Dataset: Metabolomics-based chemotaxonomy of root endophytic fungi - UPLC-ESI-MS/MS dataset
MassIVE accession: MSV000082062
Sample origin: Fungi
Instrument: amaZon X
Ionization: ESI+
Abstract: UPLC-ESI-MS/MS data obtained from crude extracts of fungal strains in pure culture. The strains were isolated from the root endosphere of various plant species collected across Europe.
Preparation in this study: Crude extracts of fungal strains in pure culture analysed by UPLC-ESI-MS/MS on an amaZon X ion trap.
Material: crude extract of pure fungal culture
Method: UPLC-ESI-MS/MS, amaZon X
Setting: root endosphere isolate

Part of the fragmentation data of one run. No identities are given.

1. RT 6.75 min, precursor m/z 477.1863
m/z	интенсивность %
189.149	4
207.095	7
232.031	5
283.076	10
299.181	5
301.114	9
311.005	8
326.037	14
327.064	4
331.107	4
332.095	4
340.022	11
344.184	3
358.029	49
359.048	7
360.076	27
361.091	7
376.074	9
377.153	4
398.212	5
405.287	4
408.039	9
411.135	17
421.286	7
424.249	4
426.137	5
427.019	4
430.186	5
439.187	7
440.162	10
441.251	27
442.227	11
457.254	35
458.095	88
459.206	100
460.281	23

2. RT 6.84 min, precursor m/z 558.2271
m/z	интенсивность %
303.164	9
304.169	7
305.144	8
307.209	7
452.155	6
454.155	5
470.152	61
471.140	22
496.145	46
496.523	5
497.191	14
512.362	4
513.315	6
514.087	31
515.026	100
515.470	4
516.108	19
516.777	20
517.104	5
517.397	9
518.040	10
518.382	4
519.007	7
519.572	8
519.891	6
520.591	8
521.958	5
532.923	5
533.713	5
534.047	7
534.490	5
535.410	8
535.953	7
536.452	5
540.161	8
541.027	24

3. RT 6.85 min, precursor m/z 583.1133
m/z	интенсивность %
177.027	11
248.042	22
284.052	10
298.076	10
302.195	13
314.072	9
315.088	10
316.135	20
396.102	11
414.052	17
415.190	12
429.111	9
445.200	17
446.160	41
447.147	25
448.131	17
464.061	38
465.130	25
466.140	14
515.217	37
516.222	9
519.205	11
529.158	11
533.184	35
534.054	12
546.184	25
547.112	12
550.133	8
551.093	10
552.129	11
563.185	59
563.690	13
564.161	100
564.661	12
565.137	57
566.117	17

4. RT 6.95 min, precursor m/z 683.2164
m/z	интенсивность %
290.106	7
292.084	67
293.085	13
320.104	16
322.090	100
323.116	12
354.109	35
355.129	7
384.114	11
385.125	4
386.056	28
387.027	6
523.010	3
611.217	3
617.225	6
618.214	14
619.189	10
620.184	4
621.244	5
646.085	8
647.162	6
648.131	48
653.162	15
654.134	5
663.144	4
664.117	7
665.290	5
666.211	3

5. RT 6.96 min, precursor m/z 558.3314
m/z	интенсивность %
194.063	46
196.013	41
285.018	10
292.143	15
301.056	13
315.062	10
328.156	15
339.081	10
359.000	12
391.147	10
401.187	12
409.167	8
410.221	15
411.142	16
427.167	17
429.118	26
431.200	10
439.095	8
440.186	9
442.084	32
443.190	53
459.120	99
466.116	9
506.116	8
507.169	9
513.207	10
523.504	9
524.062	8
527.244	11
536.614	9
539.154	23
540.188	25
540.399	12
541.149	100
542.175	29
549.109	9

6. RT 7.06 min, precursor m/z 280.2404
m/z	интенсивность %
148.067	4
150.080	4
153.029	12
180.042	100
181.063	8
182.035	16
249.089	3
252.094	5

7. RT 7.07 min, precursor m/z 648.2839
m/z	интенсивность %
307.960	3
310.890	4
331.888	4
333.959	4
334.973	12
360.896	3
361.982	10
362.989	5
364.933	8
365.945	4
389.968	3
391.014	3
391.948	100
392.919	25
519.960	5
521.016	4

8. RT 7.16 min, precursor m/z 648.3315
m/z	интенсивность %
281.952	5
307.888	3
311.910	4
321.940	3
333.904	6
334.972	22
335.948	4
360.957	4
361.936	8
362.955	7
364.971	17
366.036	3
389.990	5
391.946	100
392.922	31
393.924	4
489.020	6
519.962	5
521.012	4

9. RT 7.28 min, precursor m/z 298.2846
m/z	интенсивность %
153.068	4
180.080	50
181.072	5
182.061	4
280.049	100
281.044	14

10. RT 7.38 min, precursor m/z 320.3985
m/z	интенсивность %
161.989	23
190.019	8
272.093	9
290.068	100
291.069	14

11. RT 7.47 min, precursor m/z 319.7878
m/z	интенсивность %
134.065	11
159.989	60
161.031	16
161.996	19
188.016	12
190.067	13
190.988	3
216.027	3
218.044	6
226.073	3
230.027	4
242.045	4
244.129	4
258.775	3
259.087	18
269.041	6
270.102	15
272.071	6
287.072	100
288.056	39
289.078	9
290.085	82
291.084	5
300.115	21
301.077	6

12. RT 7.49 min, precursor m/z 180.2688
m/z	интенсивность %
105.053	4
110.083	4
124.053	14
133.114	4
136.927	10
139.177	4
147.845	16
148.060	46
150.114	16
150.972	6
153.072	100
165.145	17
166.084	7

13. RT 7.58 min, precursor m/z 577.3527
m/z	интенсивность %
180.055	27
181.056	5
182.054	5
196.073	12
262.157	5
279.072	4
280.062	100
280.757	9
281.089	13
282.145	4
283.096	4
298.034	4
315.040	5
383.108	4
384.084	3
427.219	13
428.227	7
429.206	5
430.140	3
442.118	8
443.160	9
444.998	3
459.114	62
460.120	11
527.201	5
529.196	4
530.218	3
541.188	9
545.153	4
545.950	4
547.161	5
558.179	6
558.376	3
558.643	8
559.172	50
560.183	15

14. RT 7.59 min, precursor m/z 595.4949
m/z	интенсивность %
310.116	4
328.162	16
329.175	5
417.160	4
427.127	3
429.198	3
445.193	8
446.202	3
449.177	4
459.142	12
477.215	20
478.106	6
486.277	5
515.151	3
545.215	14
546.212	11
547.236	3
559.217	15
560.266	5
577.207	100
577.782	3
578.167	27
579.219	5

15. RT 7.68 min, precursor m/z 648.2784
m/z	интенсивность %
277.947	4
290.184	6
320.049	6
334.956	13
335.966	4
338.014	4
350.134	100
351.147	16
356.934	4
360.902	5
361.996	7
362.983	10
364.927	11
387.877	5
388.942	8
389.872	4
391.940	83
392.962	29
393.933	4
402.974	5
441.032	6
459.053	4
467.030	4
471.108	4
473.104	5
485.035	4
490.051	5
491.070	6
503.081	4
517.984	5
520.017	14
521.039	10
548.018	18
617.021	8
619.180	4
631.136	11

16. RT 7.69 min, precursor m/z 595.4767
m/z	интенсивность %
227.105	4
328.120	13
387.187	3
401.157	6
414.148	6
415.251	4
416.165	3
421.151	4
429.136	5
430.186	4
445.180	16
446.175	8
447.251	4
448.195	3
459.227	10
460.075	5
461.210	3
463.117	8
477.162	27
478.157	7
479.181	30
480.190	8
495.139	48
496.117	10
527.179	4
545.203	15
546.211	14
559.212	12
560.206	5
563.221	3
577.178	100
578.172	31

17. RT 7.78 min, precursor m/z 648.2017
m/z	интенсивность %
290.134	100
291.109	12
328.160	4
350.138	5
391.944	9
392.953	3
471.073	3
489.126	16
490.096	4
517.097	4
599.166	5
617.203	15
618.201	6
631.286	3

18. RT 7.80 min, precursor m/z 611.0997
m/z	интенсивность %
257.014	6
289.118	5
343.081	10
411.200	8
412.174	7
415.221	8
421.163	5
427.159	6
429.185	14
430.220	9
443.187	5
445.212	11
446.160	96
447.166	25
448.217	6
459.200	18
460.237	11
461.218	27
462.186	9
475.215	23
476.250	7
477.174	31
478.204	14
491.227	29
492.139	8
493.204	88
494.165	22
509.142	10
531.261	4
545.271	4
546.198	6
559.171	16
577.216	100
578.173	37
579.202	9
591.208	13

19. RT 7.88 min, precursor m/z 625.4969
m/z	интенсивность %
279.097	48
280.090	9
285.108	4
311.169	9
336.071	4
338.121	3
354.142	5
372.147	5
491.181	3
507.160	5
542.124	5
575.221	3
588.481	4
588.739	11
589.170	100
590.084	30
606.150	4
607.205	9
608.201	5

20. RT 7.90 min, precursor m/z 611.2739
m/z	интенсивность %
313.185	7
328.134	54
445.102	11
446.208	16
447.181	9
475.180	8
477.102	10
491.158	15
492.109	25
494.217	11
495.191	12
527.093	16
528.236	11
529.009	8
530.232	10
545.643	10
546.099	100
546.550	9
547.140	44
549.119	8
556.585	9
561.177	9
562.262	15
564.115	72
564.482	10
565.046	12
574.183	9
575.126	40
576.061	14
578.223	15
592.221	40
593.114	92
593.852	10
594.158	25
594.873	9
595.083	7

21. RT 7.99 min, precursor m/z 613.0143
m/z	интенсивность %
310.053	3
328.143	100
329.152	11
403.147	6
577.182	40
578.174	10
594.188	4
595.171	14
596.243	5

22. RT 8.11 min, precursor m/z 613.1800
m/z	интенсивность %
328.147	100
329.126	18
403.135	5
459.216	3
477.102	9
479.197	3
495.080	6
576.116	9
576.831	6
577.184	34
578.193	18
594.094	11
594.423	6
594.735	4
595.234	21
596.127	5

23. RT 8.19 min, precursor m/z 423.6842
m/z	интенсивность %
169.113	6
177.150	5
211.161	4
217.157	4
225.123	4
227.129	28
228.205	7
229.081	6
243.151	9
263.096	6
265.146	18
271.110	11
279.170	4
281.138	4
283.125	13
299.121	5
301.137	4
317.137	4
319.185	5
321.165	5
325.176	4
335.197	6
337.208	5
349.158	3
351.273	5
353.190	16
355.149	4
363.267	6
377.269	4
379.267	4
387.221	20
388.256	4
393.239	4
405.239	100
406.232	29
407.262	24

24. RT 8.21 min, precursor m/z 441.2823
m/z	интенсивность %
163.171	8
181.154	19
199.116	9
209.143	5
223.132	4
225.152	10
226.174	4
227.137	46
228.156	7
243.110	26
253.184	6
259.086	4
261.152	12
265.116	5
281.169	5
283.158	94
284.141	21
299.095	5
301.122	10
339.232	7
341.199	5
353.224	8
363.238	5
381.257	40
382.258	14
387.241	10
388.244	4
393.249	15
394.198	7
395.245	9
405.242	74
406.265	18
421.263	11
422.192	6
423.233	100
424.233	32

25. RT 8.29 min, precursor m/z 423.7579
m/z	интенсивность %
177.102	6
227.148	15
241.111	5
243.089	5
259.096	10
265.115	7
271.159	6
277.140	5
279.165	8
281.118	10
283.147	9
293.167	6
299.159	14
307.185	7
317.123	11
321.257	7
323.232	8
325.172	15
327.165	9
335.137	17
337.164	9
339.162	5
341.161	14
347.243	7
353.169	69
354.171	12
363.301	6
365.211	6
377.259	8
387.246	14
388.269	6
389.168	6
395.263	8
405.207	100
406.221	30
407.249	14

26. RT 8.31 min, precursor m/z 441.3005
m/z	интенсивность %
227.180	24
241.128	6
247.144	8
261.202	7
263.128	9
265.158	5
275.132	6
281.158	5
283.148	25
285.178	8
297.144	8
299.136	7
301.076	11
307.200	6
317.157	5
325.201	5
335.163	10
353.213	14
357.137	6
363.320	7
367.186	6
369.204	11
371.200	13
377.257	7
381.194	16
387.184	6
393.271	12
395.319	19
403.263	5
405.236	46
406.242	17
411.232	5
421.239	34
422.162	13
423.283	100
424.216	22

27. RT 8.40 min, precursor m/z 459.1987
m/z	интенсивность %
209.195	5
227.115	17
228.166	4
245.117	4
261.087	3
263.146	5
279.126	5
283.131	11
297.138	6
299.143	7
301.170	17
307.137	4
315.161	9
317.167	5
333.126	6
351.169	3
353.189	4
381.271	5
387.266	7
405.243	17
406.219	5
421.224	6
423.266	37
424.290	11
439.243	31
440.102	7
440.304	5
441.246	100
442.238	28

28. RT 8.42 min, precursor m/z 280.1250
m/z	интенсивность %
148.037	8
150.042	4
153.082	17
168.029	4
178.083	3
180.058	100
182.053	19
248.093	10
249.107	5
252.199	7
262.118	4

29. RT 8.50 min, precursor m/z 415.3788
m/z	интенсивность %
117.071	4
119.101	100
120.137	5
127.060	9
133.049	8
134.099	3
277.021	18
279.037	3
294.741	4
295.056	40
296.040	3
397.148	17
398.179	4

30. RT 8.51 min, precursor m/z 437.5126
m/z	интенсивность %
223.111	18
229.151	11
241.109	7
247.147	8
253.712	7
267.060	21
271.241	8
272.875	6
275.008	8
281.128	13
283.147	8
285.184	6
290.679	7
291.238	10
294.142	8
303.085	100
304.049	21
305.055	8
321.059	6
333.135	8
348.960	13
351.131	8
353.236	8
359.214	7
375.298	7
379.218	10
391.278	12
393.131	8
403.200	21
407.158	11
407.990	6
409.203	7
418.308	6
419.206	42
420.199	6
421.222	42

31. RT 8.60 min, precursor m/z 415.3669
m/z	интенсивность %
119.137	100
127.054	6
133.081	16
228.911	3
247.075	8
258.988	6
277.005	9
279.119	18
295.044	27
343.178	3
397.128	18

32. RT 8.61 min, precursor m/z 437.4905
m/z	интенсивность %
189.086	11
223.206	10
249.157	10
258.960	11
261.058	9
263.121	14
265.075	12
273.018	10
275.175	9
280.133	20
281.122	11
283.118	32
285.113	11
293.112	14
296.168	10
303.072	70
304.081	11
305.098	10
306.161	9
307.168	18
319.162	9
345.235	9
373.275	9
377.194	10
391.209	45
392.300	14
396.994	10
401.256	33
402.224	14
403.302	11
407.181	15
417.252	23
418.170	42
419.214	100
420.169	25
421.230	50

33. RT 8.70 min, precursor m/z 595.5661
m/z	интенсивность %
328.155	3
417.183	7
429.185	5
445.162	12
446.172	5
449.150	4
459.144	23
460.136	5
461.148	5
477.187	13
486.218	7
515.237	3
527.261	4
545.193	28
546.216	15
547.226	5
559.234	20
560.263	6
563.167	5
577.174	100
578.212	34
579.184	6

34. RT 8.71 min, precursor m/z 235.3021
m/z	интенсивность %
119.047	3
121.022	9
131.170	6
132.046	8
135.105	18
149.127	15
158.078	17
159.105	28
160.100	15
161.111	15
163.129	25
164.022	3
164.997	3
172.993	8
173.207	10
174.098	8
176.065	14
189.072	100
190.080	12
191.111	66
192.127	14
193.078	41
194.020	6
204.053	8
207.045	19
217.000	99
217.961	7
220.082	19

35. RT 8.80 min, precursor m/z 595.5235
m/z	интенсивность %
310.145	4
328.164	76
329.153	9
417.126	9
429.198	4
445.125	8
449.213	3
459.086	19
460.113	3
461.162	3
477.110	12
486.197	4
487.349	3
515.075	4
527.221	5
528.139	4
545.205	16
546.187	16
547.177	3
559.211	20
560.196	5
563.243	4
576.028	4
576.360	5
577.203	100
578.185	27
579.198	4

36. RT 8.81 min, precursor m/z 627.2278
m/z	интенсивность %
310.140	4
328.127	100
329.109	15
576.757	4
591.169	4
593.980	10
594.861	24
595.171	6
595.698	4

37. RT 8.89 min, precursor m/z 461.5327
m/z	интенсивность %
189.095	4
207.075	6
285.131	5
383.293	4
425.295	28
426.257	7
443.274	100
444.260	25
445.267	5

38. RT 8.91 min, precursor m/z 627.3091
m/z	интенсивность %
310.066	5
328.132	100
329.139	36
508.088	7
577.010	4
591.223	4
592.178	22
593.110	6
593.630	4
593.832	4
594.125	8
594.664	20
595.066	12
607.685	3
608.135	16
609.234	6
610.106	4

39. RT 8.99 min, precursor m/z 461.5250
m/z	интенсивность %
189.118	4
207.108	7
283.131	4
285.124	4
299.132	4
383.347	4
425.263	25
426.314	8
442.273	8
443.262	100
444.241	23

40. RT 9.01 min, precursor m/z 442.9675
m/z	интенсивность %
245.079	5
283.128	3
301.186	5
311.211	3
317.132	6
325.174	9
335.177	5
353.223	5
395.228	4
396.272	4
405.234	17
406.292	6
407.259	11
408.294	3
422.750	3
423.281	100
424.235	34
425.249	52
426.253	20
